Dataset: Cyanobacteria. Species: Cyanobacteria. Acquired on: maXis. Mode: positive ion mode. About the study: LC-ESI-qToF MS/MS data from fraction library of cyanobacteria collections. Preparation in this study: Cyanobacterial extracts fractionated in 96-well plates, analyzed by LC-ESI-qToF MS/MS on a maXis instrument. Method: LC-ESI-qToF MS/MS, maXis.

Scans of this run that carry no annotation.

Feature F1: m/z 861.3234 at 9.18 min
major (above 30% of base peak)	425.2688	847.5171
moderate (5-30%)	151.0372	169.8075	199.1536	203.1779	257.2255	273.1909	273.2162	274.2200	377.2471	379.2578	380.2715	397.2691	423.2460	426.2685	541.3275	545.2930	788.5331	848.5273	849.5250	859.5229

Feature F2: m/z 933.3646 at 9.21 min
major (above 30% of base peak)	447.2515	929.5161	930.5200	931.5333
moderate (5-30%)	273.2210	297.2251	302.1648	425.2635	427.2707	456.8487	471.2505	489.2204	517.2076	591.2889	658.9639	866.5468	888.5237	889.4695	889.5419	890.5515	891.5401	901.4852

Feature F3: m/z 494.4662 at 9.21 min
major (above 30% of base peak)	190.9995	226.9534	242.2909	257.2297	270.3119	318.1748	348.3641	364.2432	389.4398	436.3963	437.2530	440.6631	453.2408	455.1290	456.3725	457.1257	473.2396	474.7428	485.2576	491.3196	491.5370	492.3168

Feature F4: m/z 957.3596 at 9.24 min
major (above 30% of base peak)	683.3207	917.5107	918.5212	919.5246
moderate (5-30%)	143.0889	147.1131	171.0303	273.2206	638.2778	674.2363	684.3149	685.3303	866.4674	885.4827	890.4702	911.5061	912.5078	912.5756	920.5336	929.5212	954.0032	954.5264

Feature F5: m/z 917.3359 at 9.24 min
major (above 30% of base peak)	135.1222	162.1451	174.0228	226.9502	273.2313	299.1248	423.2489	466.5365	467.5391	471.2393	507.3086	566.8884	629.2961	913.5192	914.5385	915.5154
moderate (5-30%)	419.2345	425.2740	435.2867	565.0659	605.3002	917.3275

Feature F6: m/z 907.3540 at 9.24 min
major (above 30% of base peak)	121.0987	226.9458	273.2184	274.2227	315.0474	317.0539	451.2350	452.2415	559.2737	569.2620	587.2582	605.3051	617.3073	631.2808	831.5087	861.4984	895.5439	903.5555	904.4875	905.5102
moderate (5-30%)	862.4793	864.5100

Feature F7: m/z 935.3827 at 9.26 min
major (above 30% of base peak)	615.2866	889.5269	890.5294	891.5325
moderate (5-30%)	103.0771	109.0995	273.2213	313.0709	341.0597	345.1116	423.2626	522.5897	571.2620	572.2694	587.2661	588.2583	616.3017	843.4828	844.4731	931.5323	932.5479	933.5427

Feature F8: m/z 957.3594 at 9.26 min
major (above 30% of base peak)	121.1035	323.9012	482.3306	491.2954	497.2942	683.3234	684.3243	685.3203	898.4745	909.5065	911.4963	917.5187	918.5215	920.5393	929.5339	930.5084	954.5959	955.5496
moderate (5-30%)	111.0744	273.2204	397.0837	457.3096

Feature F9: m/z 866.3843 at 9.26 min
major (above 30% of base peak)	153.0531	161.1279	257.2241	273.2172	340.2029	379.2613	409.2716	411.2895	425.2609	429.2952	441.2616	443.2747	444.2772	479.3083	532.3077	555.2722	587.2986	833.5165	849.5518	852.5614	863.4998	864.5279

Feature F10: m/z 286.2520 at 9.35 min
major (above 30% of base peak)	123.1153	131.1052	220.9321	232.1239	241.1254	284.2922	284.3309
moderate (5-30%)	101.9805	143.9475	161.0958	222.7439	223.1628	225.2335	268.3026

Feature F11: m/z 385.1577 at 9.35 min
major (above 30% of base peak)	161.1311	177.1107	190.0852	205.0439	206.0554	219.0590	279.1494	296.3275	303.1634	311.2603	359.2256	367.3301	369.1439	382.2993	382.4394	383.2803
moderate (5-30%)	301.1699	317.1696

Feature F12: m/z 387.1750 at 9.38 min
major (above 30% of base peak)	385.2350
moderate (5-30%)	139.0364	151.0420	153.0162	179.0361	191.0356	192.0387	193.0501	205.0491	219.0703	251.1015	252.8703	262.1199	317.1708	327.2328	329.7971	345.2040	345.2299	367.6773	372.2240	384.2074	384.7114

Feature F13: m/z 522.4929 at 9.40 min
major (above 30% of base peak)	160.9592	189.0849	268.3119	270.3169	416.6641	428.2831	433.2512	460.2404	470.7755	479.2567	479.7853	482.2903	484.7581	492.7730	503.2971	503.7659	512.2556	518.3307	519.1465	519.3163	519.4565	520.3333

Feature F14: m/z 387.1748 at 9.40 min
major (above 30% of base peak)	153.0192	205.0464	206.0533	233.0733	261.0993	289.1472	301.2074	303.1604	317.0874	317.1717	385.2327	385.2880
moderate (5-30%)	248.0926	269.1013	325.3238	331.1855

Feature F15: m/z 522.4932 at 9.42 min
major (above 30% of base peak)	137.0584	215.1331	237.0791	261.1219	270.3122	272.2145	279.1590	407.8248	415.2520	450.2130	454.2243	460.2278	470.2707	470.3700	470.7584	471.2594	472.7421	479.2511	484.7451	499.7742	501.7685	520.5763

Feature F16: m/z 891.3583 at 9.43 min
major (above 30% of base peak)	889.5270
moderate (5-30%)	209.0824	247.0921	273.2153	383.1475	419.2518	447.2448	448.2515	449.2635	466.2655	467.2839	591.1392	843.4794	844.5025	844.5546	845.5306	846.5372	847.5378	874.5505	887.4980	888.5139	888.5592

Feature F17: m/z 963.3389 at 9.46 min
major (above 30% of base peak)	157.0950	160.0088	181.0753	275.2463	357.2102	377.1920	395.2294	425.2301	427.2583	429.2595	471.2428	472.2457	490.2569	508.5782	919.5504	923.4757	924.4734	944.4713	945.5113	946.4720	960.5263	961.5387

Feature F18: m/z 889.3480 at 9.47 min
major (above 30% of base peak)	845.2792	846.2812
moderate (5-30%)	201.1011	273.1355	379.1573	419.1320	424.1267	427.1562	447.1147	448.1226	464.1116	466.1278	481.1106	847.2889	851.2842	868.2901	869.2959	884.2543	885.2759	886.2628	886.3088	887.2821

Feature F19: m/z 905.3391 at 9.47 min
major (above 30% of base peak)	273.1372	407.1304	448.1252	451.1114	455.1468	469.1190	471.1070	549.1054	631.1018	632.1021	633.1085	765.3126	788.3854	824.2852	861.2822	862.2874	863.2656	901.3093	902.2278	903.2451	903.2991
moderate (5-30%)	902.2959

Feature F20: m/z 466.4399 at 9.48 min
major (above 30% of base peak)	174.9705	201.0193	221.0067	228.1711	231.0713	242.2107	259.1006	270.2341	271.2358	333.1076	335.1004	389.0505	397.0573	406.1635	411.0779	414.1979	424.1528	429.1003	447.1812	459.0388	463.1397	464.1582

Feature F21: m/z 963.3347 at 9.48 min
major (above 30% of base peak)	471.1082	897.2071	913.2463	917.2400	923.2009	945.2322	961.2379
moderate (5-30%)	93.0420	177.0742	241.1189	273.1408	379.9842	447.1097	472.1126	473.1095	517.1281	627.1920	675.0309	921.2505	927.2336	943.3196	959.1074

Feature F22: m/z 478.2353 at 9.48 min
major (above 30% of base peak)	244.1590	475.1403	476.1401
moderate (5-30%)	135.0803	158.9167	192.0418	204.0393	219.0413	390.2129	396.8789	406.1515	432.7430	443.1515	475.0584	476.0631

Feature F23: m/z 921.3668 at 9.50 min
major (above 30% of base peak)	231.0888	258.9293	267.0291	276.8964	449.0090	466.2621	467.2690	475.0050	478.9560	568.9198	581.4745	614.9320	843.9833	875.0054	877.0113	878.0259	886.0016	889.0023	889.9984	890.0606	891.0148	917.9805

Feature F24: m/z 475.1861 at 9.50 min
major (above 30% of base peak)	159.9404	160.9634	222.9398	241.9855	284.0051	320.6725	359.1394	376.9676	415.0219	416.0470	418.9409	434.3732	458.9862	462.9881	471.9986	472.2061	472.9174	473.0269	473.0657
moderate (5-30%)	339.0200

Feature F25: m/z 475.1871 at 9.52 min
major (above 30% of base peak)	109.0301	157.0368	161.0841	200.8901	204.0324	211.0860	232.0832	272.8741	292.9354	338.0396	339.1319	342.1120	359.7655	415.1366	430.7889	450.1198	472.0509	473.0453	473.1310	473.2181

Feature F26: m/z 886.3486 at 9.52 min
major (above 30% of base peak)	143.0654	153.0066	201.1017	256.1508	258.1608	273.1436	335.9785	407.1798	423.1344	425.1544	426.1888	449.1192	452.1565	501.1310	858.2833	866.2843	867.3046	882.3174	882.3676	883.2772	883.3290	884.2708

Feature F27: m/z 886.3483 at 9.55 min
major (above 30% of base peak)	273.1393	425.1493	447.1132	591.1194	609.1271	610.1273	847.2507	865.2706	866.2755	882.2671	883.2788	884.2880
moderate (5-30%)	449.1324	455.1607	466.1276	466.3957	467.4057	494.4201	592.1226	593.1197	853.2988	867.2805

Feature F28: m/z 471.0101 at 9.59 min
major (above 30% of base peak)	172.0142	469.0178
moderate (5-30%)	115.9812	128.0656	133.0283	173.0150	180.9936	194.0477	229.9864	265.8008	267.8681	285.8648	286.8618	287.8618	328.0310	431.9638	441.4666	467.2650	467.9993	468.2645	468.9520	471.0150

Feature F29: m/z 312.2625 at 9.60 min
major (above 30% of base peak)	116.0364	142.9460	162.9380	176.0396	179.9887	243.1381	266.9869	306.8715	310.0192	310.1229

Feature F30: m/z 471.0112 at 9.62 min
major (above 30% of base peak)	172.0635	469.1513
moderate (5-30%)	116.0175	128.1096	173.0698	174.0628	200.8943	218.0008	234.0848	261.0778	265.8783	267.9404	269.9352	285.9545	320.1221	374.9911	387.1468	451.0191	467.2291	467.3969	468.1614	468.4044

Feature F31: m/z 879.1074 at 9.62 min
major (above 30% of base peak)	470.9657	472.9628
moderate (5-30%)	153.0094	172.0612	257.1452	337.1248	426.1409	457.1267	471.9654	473.9628	876.2520	877.2691
minor (below 5%)	116.0159	255.1265	273.1385	285.9497	354.1048	368.1152	425.1346	474.9642	609.1231	875.2897

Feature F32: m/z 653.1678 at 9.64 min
major (above 30% of base peak)	215.1772	265.9547	279.2027	326.1540	379.8485	408.2314	414.2234	421.2390	422.2462	465.2245	466.2327	504.2375	519.2700	537.2542	549.2782	550.2969	566.2803	567.2753	577.2672	620.9154	635.2809	651.2286

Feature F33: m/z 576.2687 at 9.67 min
major (above 30% of base peak)	135.0048	213.9358	226.9421	250.0844	289.1751	297.2294	320.1807	326.1615	359.2035	368.8920	430.7256	438.3826	475.3036	493.1500	515.9431	529.3852	535.2385	557.5209	565.9057	573.5666	573.9054	574.4010

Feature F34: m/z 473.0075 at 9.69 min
major (above 30% of base peak)	172.1158	471.1033
moderate (5-30%)	173.1190	174.1127	210.1169	268.0284	290.0282	439.7039	470.2932	470.3899	471.2617	471.2956
minor (below 5%)	189.0935	200.9406	208.0741	270.9802	288.0290	289.1918	292.8919	353.7184	441.2658	461.1938

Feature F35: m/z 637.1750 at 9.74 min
major (above 30% of base peak)	226.9498	362.9243	430.9125	549.2801	559.2673	560.2728	587.2714	619.2931	620.3047
moderate (5-30%)	407.2144	449.2638	459.2286	474.2395	475.2105	485.2361	486.1970	499.2126	500.2126	503.2482	515.2449	587.3237	588.2650

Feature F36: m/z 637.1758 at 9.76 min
major (above 30% of base peak)	559.2676	560.2726	619.2895	620.2916
moderate (5-30%)	362.9248	422.2457	459.2154	460.2213	473.2311	474.2360	485.2329	486.2066	486.2389	487.2148	503.2414	521.2538	531.2744	549.2849	561.2712	587.2623	588.2668	621.2999

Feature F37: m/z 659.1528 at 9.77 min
major (above 30% of base peak)	170.1080	184.8866	297.1325	454.7925	535.2093	537.2280	541.2289	548.2647	582.2393	583.2758	585.2369	599.2670	600.2658	627.2641	628.2571	635.8677	641.2639	642.2894	656.4136	657.3622
moderate (5-30%)	331.2181	536.2318

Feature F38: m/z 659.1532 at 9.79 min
major (above 30% of base peak)	439.2398	538.2321	599.2655	641.2693	657.3682
moderate (5-30%)	226.9384	301.1555	455.3400	456.8230	482.2094	523.0662	537.2308	572.2550	600.2653	610.2504	612.7499	619.2899	627.2523	628.2618	629.2952	642.2663	657.4048

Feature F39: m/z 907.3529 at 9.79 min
major (above 30% of base peak)	135.0137	226.9485	274.2238	322.1873	445.1689	495.5672	623.3458	703.8875	803.9005	891.5202	903.5715	904.5892	905.5286	905.7098
moderate (5-30%)	158.9710	256.2126	281.2372	355.1860	437.2820	562.2791	563.3129	842.4850

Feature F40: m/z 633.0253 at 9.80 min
major (above 30% of base peak)	559.2664	560.2726	587.2634	619.2886
moderate (5-30%)	226.9467	362.9188	407.2272	430.9080	473.2283	473.2746	476.2539	485.2327	486.2008	487.2429	503.2424	504.2353	517.2285	531.2429	549.2773	578.2726	588.2678	631.2679

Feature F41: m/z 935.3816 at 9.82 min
major (above 30% of base peak)	889.5226	890.5246
moderate (5-30%)	226.9447	273.2187	395.1468	522.5907	569.2523	571.2670	587.2590	588.2711	589.2592	615.2893	616.2999	618.2988	831.4911	843.4905	844.4822	871.5146	891.5292	892.5799	932.5267	933.5408

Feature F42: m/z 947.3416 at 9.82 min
major (above 30% of base peak)	177.1265	195.1358	200.9506	226.9492	320.1659	355.0252	447.2375	449.2681	469.9345	491.2994	522.5989	624.8777	660.2785	673.3289	791.5209	836.6112	884.6897	909.5117	942.6357	943.5554	943.6071	945.5770

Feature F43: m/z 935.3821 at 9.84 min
major (above 30% of base peak)	889.5255	890.5222
moderate (5-30%)	217.1519	273.2212	274.2242	295.0187	503.2405	569.2465	570.2554	571.2654	587.2626	588.2614	615.2952	616.2999	617.3021	618.3182	843.4924	844.4819	872.5261	891.5308	932.5527	933.5427

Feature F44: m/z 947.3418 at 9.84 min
major (above 30% of base peak)	147.1281	164.1432	185.1359	191.0631	226.9509	230.1243	273.2270	296.1769	323.0458	430.9233	447.2597	512.3286	671.4048	767.5223	791.5285	875.4936	885.4938	903.4991	905.5096	907.5296	908.5428	943.4843

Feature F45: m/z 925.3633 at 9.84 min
major (above 30% of base peak)	273.2179	279.0884	287.0504	323.0637	359.0752	361.0908	523.2494	605.3051	606.3112	615.2947	633.3035	634.3033	879.5496	880.5387	908.5334	909.5538	921.5268	921.9946	923.5770
moderate (5-30%)	256.2100	305.0633	923.0273

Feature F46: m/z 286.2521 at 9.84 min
major (above 30% of base peak)	140.1036	243.1721	246.9598	268.2928	284.2926	284.3277

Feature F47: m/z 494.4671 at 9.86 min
major (above 30% of base peak)	492.3463
moderate (5-30%)	226.9518	462.2550	492.5546
minor (below 5%)	130.1544	141.1677	188.1012	191.1344	210.1086	219.1219	220.9387	224.9973	242.2791	245.1180	270.3150	273.2266	283.1761	294.9347	311.1370	453.2458	462.7365	481.2423

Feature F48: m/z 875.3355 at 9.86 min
major (above 30% of base peak)	147.1110	207.0703	226.9505	255.2148	273.2226	381.2180	425.2631	442.2687	448.2603	466.5316	469.3046	833.5256	834.5415	843.9995	847.5091	849.5425	854.5273	871.5637	871.6358	873.4865	873.5342	873.5775

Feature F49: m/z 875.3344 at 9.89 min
major (above 30% of base peak)	171.1161	205.0619	226.9542	255.2259	273.2183	441.2631	447.2474	452.2282	455.2840	471.1024	494.5610	590.3207	627.4124	812.7700	827.4773	833.5901	847.5157	854.5338	855.5212	871.5342	873.5389	873.6133

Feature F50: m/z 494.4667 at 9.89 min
major (above 30% of base peak)	218.1140	226.9530	492.3435
moderate (5-30%)	121.1052	175.1428	176.0683	189.1639	209.0158	242.2859	270.3139	288.9235	337.1284	432.2447	453.7316	462.2439	463.3825	466.9703	472.7715	491.9378	492.2821	492.5461	492.8209

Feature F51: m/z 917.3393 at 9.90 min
major (above 30% of base peak)	606.3008	875.5031	876.5033	877.5063	914.5310	915.5178
moderate (5-30%)	94.8610	150.1331	248.1393	463.2369	537.2267	597.3321	605.3049	618.4316	664.1576	752.3368	870.1938	880.5270	890.6513	895.5154	897.5829	915.6661

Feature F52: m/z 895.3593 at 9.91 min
major (above 30% of base peak)	273.2195	605.3062	606.3090	892.5518	893.5559
moderate (5-30%)	141.0515	201.1636	207.0240	239.0894	249.1713	255.2041	274.2215	309.0933	465.2428	549.2729	573.2840	581.2993	621.3042	847.5097	879.5309	890.5021	891.5260

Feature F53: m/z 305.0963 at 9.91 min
major (above 30% of base peak)	91.0530	157.0771	174.8899	189.0489	216.0938	245.0800	303.1123	303.1454

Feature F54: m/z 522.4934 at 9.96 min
major (above 30% of base peak)	94.0354	177.1049	184.0999	203.9153	226.9608	270.3134	273.2159	274.1149	383.2520	399.1986	430.9179	463.3827	470.2311	477.1254	478.7610	479.3577	485.3008	497.2304	519.3120	519.4043	520.3446	520.5854

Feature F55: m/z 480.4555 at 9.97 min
major (above 30% of base peak)	119.0817	165.0566	165.0950	196.1066	251.1417	284.3152	315.1647	327.2247	339.1739	366.9021	376.3766	409.7954	414.9918	424.1664	433.2921	465.0332	467.1080	470.7576	477.2159	478.3161	478.3562	478.5257

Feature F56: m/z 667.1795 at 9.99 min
major (above 30% of base peak)	407.2231	422.2397	498.9283	503.2442	504.2469	521.2885	522.3047	549.2806	550.2847	551.2606	566.2888	567.2865	575.2625	576.2726
moderate (5-30%)	421.2375	450.2866	452.2149	467.2370	492.2149	537.2584	577.2636	593.2740

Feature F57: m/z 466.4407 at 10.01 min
major (above 30% of base peak)	123.1174	153.0538	172.1149	177.1211	225.1049	226.9496	230.1362	242.2890	260.9452	265.9641	281.1508	326.2794	393.2662	397.2062	399.2591	425.1514	463.2509	463.2952	463.3508	463.7893	464.3381	464.7768

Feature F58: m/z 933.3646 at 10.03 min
major (above 30% of base peak)	189.1556	226.9462	288.9166	335.0854	342.9844	480.2595	504.2493	508.3036	511.2675	555.1152	560.3736	566.8674	584.3649	660.3271	661.2903	796.0425	866.4798	892.5397	916.5374	919.4855	929.5063	931.5346

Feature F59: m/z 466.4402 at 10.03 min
major (above 30% of base peak)	97.9753	141.1460	190.0982	199.0993	210.1045	226.9500	242.2792	243.2953	243.9444	264.9291	267.1198	283.0013	294.9545	329.1710	329.2468	346.3312	425.2691	457.2009	463.1767	463.3543	464.2737	464.3551

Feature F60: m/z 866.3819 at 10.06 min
major (above 30% of base peak)	125.0925	211.0725	226.9495	257.2308	273.2179	274.2219	294.9350	425.2787	427.3095	455.2813	532.3093	534.3197	549.2816	561.2001	574.3115	609.2750	812.5108	848.5409	862.5554	863.5096	863.5493	864.5348
